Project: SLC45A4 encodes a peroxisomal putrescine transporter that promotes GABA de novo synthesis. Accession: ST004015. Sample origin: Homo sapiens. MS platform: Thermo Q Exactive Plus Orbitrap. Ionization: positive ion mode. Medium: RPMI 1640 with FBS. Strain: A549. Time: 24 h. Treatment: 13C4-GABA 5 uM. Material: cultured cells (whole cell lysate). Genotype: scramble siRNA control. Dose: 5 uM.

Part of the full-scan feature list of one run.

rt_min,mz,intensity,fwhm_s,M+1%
7.85,86.061,2.6e6,11,-
7.86,90.074,2.6e6,12,-
7.86,212.155,4.3e5,19,-
7.86,154.102,6.2e7,15,6
7.86,104.071,1.7e7,11,5
7.86,108.084,9.0e6,11,-
7.86,107.081,5.8e5,11,-
7.86,88.061,5.5e5,15,-
7.86,152.089,5.3e5,16,-
7.86,158.060,4.0e5,13,-
7.87,136.078,1.4e7,15,6
7.87,88.070,1.0e6,14,-
7.87,87.064,6.8e5,14,-
7.87,91.058,1.5e6,11,-
7.87,191.051,4.3e5,14,-
7.88,89.076,3.2e5,11,-
7.95,146.117,7.9e5,11,8
7.96,89.067,9.6e5,7,-
8.06,110.057,7.2e5,19,-
8.19,133.061,8.4e5,23,-
8.36,258.110,4.8e5,7,9
8.49,262.981,4.9e5,38,8
8.49,180.978,4.8e5,40,-
8.52,222.005,8.6e5,40,-
8.60,188.175,6.7e5,45,-
8.80,268.010,4.1e5,6,8
8.81,227.033,7.0e5,6,9
8.82,192.024,5.3e5,5,7
8.82,333.060,5.1e5,5,11
8.82,355.042,3.1e5,4,11
8.84,130.050,2.7e6,8,5
8.84,84.045,1.4e6,8,5
8.85,148.060,2.5e7,7,6
8.85,102.055,6.1e5,7,6
8.86,493.090,4.0e5,5,15
8.87,419.274,3.5e5,103,-
8.91,615.173,9.6e5,6,26
8.91,346.046,1.1e6,6,11
8.91,144.982,8.9e5,12,5
8.91,345.083,6.2e5,7,11
8.91,637.156,5.8e5,6,24
8.92,308.090,4.2e7,7,11
8.92,330.072,7.8e6,8,10
8.92,306.075,1.3e6,7,11
8.92,323.101,8.9e5,7,-
8.92,122.081,6.6e5,63,5
8.92,366.143,6.1e5,6,11
8.92,653.120,4.5e5,7,25
8.92,177.033,4.0e5,8,-
8.93,346.037,5.7e5,12,11
8.93,406.058,4.1e5,11,16
8.95,222.055,5.3e5,66,9
8.97,391.233,4.6e5,14,-
8.98,352.054,3.9e5,19,11
9.01,134.045,3.9e5,18,-
9.14,200.023,2.2e6,63,7
9.14,146.165,2.0e6,70,-
9.16,241.049,1.0e6,64,10
9.18,182.031,5.6e5,78,-
9.22,158.012,6.5e5,73,5
9.24,180.978,5.7e5,44,-
9.29,222.005,1.0e6,44,7
9.32,262.981,8.2e5,90,-
9.63,257.932,3.7e5,18,-
9.71,608.088,5.6e5,7,19
9.79,686.097,3.2e5,9,26
9.81,664.115,1.6e6,8,22
9.81,156.077,3.6e5,25,7
9.81,136.062,1.3e6,10,6
9.83,123.055,1.3e6,17,7
9.91,305.097,8.5e5,7,12
9.91,327.079,3.4e5,6,12
9.99,212.043,8.4e5,8,5
10.19,151.096,5.4e5,858,-
10.36,128.953,6.7e5,75,-
10.92,262.906,4.2e5,72,-
10.93,218.984,3.0e5,81,-
11.04,259.960,3.1e5,227,-
11.16,419.274,3.7e5,153,-
11.18,598.067,3.9e5,8,17
11.19,322.076,2.7e6,9,12
11.19,344.058,1.2e6,9,13
11.44,142.948,1.0e6,303,-
11.52,196.189,7.4e5,34,-
11.54,180.161,1.6e6,36,-
11.58,508.002,7.0e5,20,-
11.71,136.062,6.4e5,147,6
11.87,194.133,3.3e5,29,-
11.89,184.073,6.5e6,33,-
11.89,193.130,5.8e6,31,-
11.89,215.111,4.9e5,34,-
11.93,185.076,3.6e5,32,-
11.94,102.092,4.0e5,45,-
11.95,206.055,5.9e5,35,-
11.96,120.102,5.5e5,43,6
11.96,111.148,3.6e5,37,-
11.97,129.158,4.9e5,42,-
12.01,175.119,2.6e6,32,7
12.10,118.086,3.4e5,124,-
12.51,139.135,1.4e6,34,4
12.51,122.108,5.1e5,34,-
12.77,155.163,5.6e5,18,7
15.62,262.981,7.8e5,139,-
15.69,146.165,1.5e6,29,8
15.87,164.930,6.5e5,368,-
18.55,115.123,5.8e5,48,7
18.56,111.092,6.0e5,53,7
18.64,406.279,9.7e5,82,-
19.43,130.159,7.7e5,71,9
20.56,102.128,5.8e5,59,-
21.10,88.112,7.3e5,41,6
